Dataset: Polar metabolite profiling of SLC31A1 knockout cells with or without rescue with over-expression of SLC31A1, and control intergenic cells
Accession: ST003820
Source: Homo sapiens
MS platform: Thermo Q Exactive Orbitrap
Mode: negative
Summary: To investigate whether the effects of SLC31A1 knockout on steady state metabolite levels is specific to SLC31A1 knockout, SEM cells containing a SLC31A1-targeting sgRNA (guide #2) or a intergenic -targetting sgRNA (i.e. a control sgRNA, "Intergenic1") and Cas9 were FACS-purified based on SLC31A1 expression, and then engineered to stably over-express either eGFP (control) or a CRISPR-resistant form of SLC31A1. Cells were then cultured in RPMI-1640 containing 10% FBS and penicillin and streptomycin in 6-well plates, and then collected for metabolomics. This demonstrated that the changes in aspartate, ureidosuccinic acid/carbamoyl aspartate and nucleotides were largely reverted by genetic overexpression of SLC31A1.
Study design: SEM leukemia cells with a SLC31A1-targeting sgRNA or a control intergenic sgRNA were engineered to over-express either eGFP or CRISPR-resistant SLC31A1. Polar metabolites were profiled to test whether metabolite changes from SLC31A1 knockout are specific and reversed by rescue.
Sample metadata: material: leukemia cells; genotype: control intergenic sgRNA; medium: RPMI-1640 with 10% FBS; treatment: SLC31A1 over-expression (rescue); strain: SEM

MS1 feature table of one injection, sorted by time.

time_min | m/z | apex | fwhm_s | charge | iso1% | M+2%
8.67 | 155.865 | 3.2e6 | 22 | - | - | -
8.67 | 326.065 | 2.3e6 | 8 | 1 | 12 | 23
8.67 | 194.905 | 2.1e6 | 14 | - | - | -
8.67 | 88.004 | 2.1e6 | 11 | - | - | -
8.67 | 253.056 | 1.8e6 | 8 | - | - | -
8.67 | 130.889 | 1.6e6 | 14 | - | - | -
8.67 | 193.035 | 1.6e6 | 14 | - | - | -
8.67 | 403.093 | 1.2e6 | 13 | 1 | 19 | -
8.67 | 343.979 | 1.2e6 | 8 | - | - | -
8.67 | 321.047 | 1.1e6 | 15 | - | - | -
8.67 | 235.057 | 1.1e6 | 8 | - | - | -
8.67 | 187.036 | 1.0e6 | 10 | - | - | -
8.67 | 294.009 | 9.8e5 | 8 | - | - | -
8.67 | 192.051 | 9.5e5 | 17 | - | - | -
8.67 | 313.969 | 9.4e5 | 10 | - | - | -
8.67 | 329.124 | 9.4e5 | 18 | 1 | 6 | -
8.67 | 235.046 | 9.3e5 | 10 | - | - | -
8.67 | 261.072 | 9.1e5 | 8 | - | - | -
8.67 | 219.051 | 8.3e5 | 11 | - | - | -
8.67 | 561.969 | 8.0e5 | 11 | 1 | 22 | -
8.67 | 174.839 | 7.6e5 | 13 | - | - | -
8.67 | 216.051 | 7.6e5 | 16 | - | - | -
8.67 | 174.077 | 7.2e5 | 13 | - | - | -
8.67 | 276.931 | 7.0e5 | 15 | - | - | -
8.67 | 161.842 | 6.9e5 | 14 | - | - | -
8.67 | 166.018 | 6.9e5 | 11 | - | - | -
8.67 | 154.869 | 6.4e5 | 19 | - | - | -
8.67 | 287.911 | 6.0e5 | 13 | - | - | -
8.67 | 209.002 | 5.9e5 | 16 | - | - | -
8.67 | 388.983 | 5.7e5 | 6 | - | - | -
8.67 | 143.035 | 5.4e5 | 13 | - | - | -
8.67 | 157.862 | 5.2e5 | 17 | - | - | -
8.67 | 360.988 | 5.1e5 | 6 | - | - | -
8.67 | 144.030 | 4.9e5 | 11 | - | - | -
8.69 | 332.916 | 9.6e5 | 15 | - | - | -
8.70 | 88.040 | 1.8e6 | 14 | - | - | -
8.70 | 128.892 | 1.7e6 | 14 | - | - | -
8.70 | 206.067 | 1.1e6 | 13 | - | - | -
8.70 | 336.899 | 9.0e5 | 11 | 1 | 29 | -
8.70 | 188.093 | 7.6e5 | 14 | - | - | -
8.70 | 132.886 | 6.7e5 | 13 | - | - | -
8.70 | 173.056 | 5.3e5 | 14 | - | - | -
8.72 | 312.908 | 2.8e6 | 13 | 1 | 22 | 38
8.72 | 319.006 | 2.6e6 | 12 | 1 | 22 | -
8.72 | 252.941 | 2.2e6 | 13 | - | - | -
8.72 | 283.030 | 1.9e6 | 10 | - | - | -
8.72 | 204.051 | 1.7e6 | 11 | - | - | -
8.72 | 197.958 | 1.4e6 | 14 | - | - | -
8.72 | 361.007 | 9.9e5 | 10 | 1 | 9 | -
8.72 | 236.077 | 7.7e5 | 15 | - | - | -
8.72 | 311.912 | 7.4e5 | 11 | - | - | -
8.72 | 189.051 | 6.8e5 | 10 | - | - | -
8.72 | 318.010 | 6.6e5 | 12 | - | - | -
8.72 | 331.919 | 5.3e5 | 16 | - | - | -
8.75 | 198.954 | 5.0e6 | 14 | - | - | -
8.75 | 130.051 | 4.1e6 | 5 | - | - | -
8.75 | 172.958 | 2.2e6 | 14 | - | - | -
8.75 | 209.934 | 1.7e6 | 16 | - | - | -
8.75 | 134.046 | 1.5e6 | 11 | - | - | -
8.75 | 99.926 | 1.3e6 | 22 | - | - | -
8.75 | 201.017 | 9.4e5 | 16 | - | - | -
8.75 | 168.832 | 6.6e5 | 13 | - | - | -
8.75 | 199.954 | 6.4e5 | 11 | - | - | -
8.75 | 154.947 | 5.5e5 | 14 | - | - | -
8.75 | 174.040 | 5.2e5 | 10 | - | - | -
8.78 | 162.842 | 3.8e6 | 13 | - | - | -
8.78 | 286.912 | 3.5e6 | 13 | - | - | -
8.78 | 164.839 | 3.4e6 | 13 | - | - | -
8.78 | 232.924 | 2.4e6 | 13 | - | - | -
8.78 | 134.865 | 2.1e6 | 30 | - | - | -
8.78 | 294.993 | 2.1e6 | 11 | - | - | -
8.78 | 143.010 | 1.9e6 | 10 | - | - | -
8.78 | 185.986 | 1.8e6 | 17 | - | - | -
8.78 | 288.909 | 1.7e6 | 12 | - | - | -
8.78 | 162.041 | 1.6e6 | 14 | - | - | -
8.78 | 251.003 | 1.6e6 | 11 | - | - | -
8.78 | 166.836 | 1.4e6 | 14 | - | - | -
8.78 | 258.921 | 1.3e6 | 14 | - | - | -
8.78 | 183.013 | 1.3e6 | 24 | - | - | -
8.78 | 136.863 | 1.2e6 | 29 | - | - | -
8.78 | 254.938 | 1.1e6 | 13 | - | - | -
8.78 | 372.971 | 1.1e6 | 8 | - | - | -
8.78 | 234.931 | 1.1e6 | 14 | - | - | -
8.78 | 74.025 | 9.1e5 | 10 | - | - | -
8.78 | 263.041 | 9.0e5 | 11 | - | - | -
8.78 | 146.046 | 9.0e5 | 11 | - | - | -
8.78 | 211.931 | 8.1e5 | 14 | - | - | -
8.78 | 218.067 | 6.9e5 | 21 | - | - | -
8.78 | 293.997 | 6.3e5 | 6 | - | - | -
8.78 | 390.982 | 6.1e5 | 13 | - | - | -
8.78 | 96.922 | 5.9e5 | 14 | - | - | -
8.78 | 268.901 | 5.8e5 | 14 | - | - | -
8.78 | 163.840 | 5.6e5 | 14 | - | - | -
8.78 | 111.009 | 5.5e5 | 16 | - | - | -
8.78 | 321.003 | 5.3e5 | 11 | - | - | -
8.78 | 198.017 | 5.2e5 | 11 | - | - | -
8.79 | 251.945 | 4.9e5 | 14 | - | - | -
8.80 | 123.061 | 5.0e6 | 10 | - | - | -
8.80 | 363.038 | 4.5e6 | 10 | 1 | 14 | -
8.80 | 237.124 | 3.6e6 | 10 | 1 | 12 | -
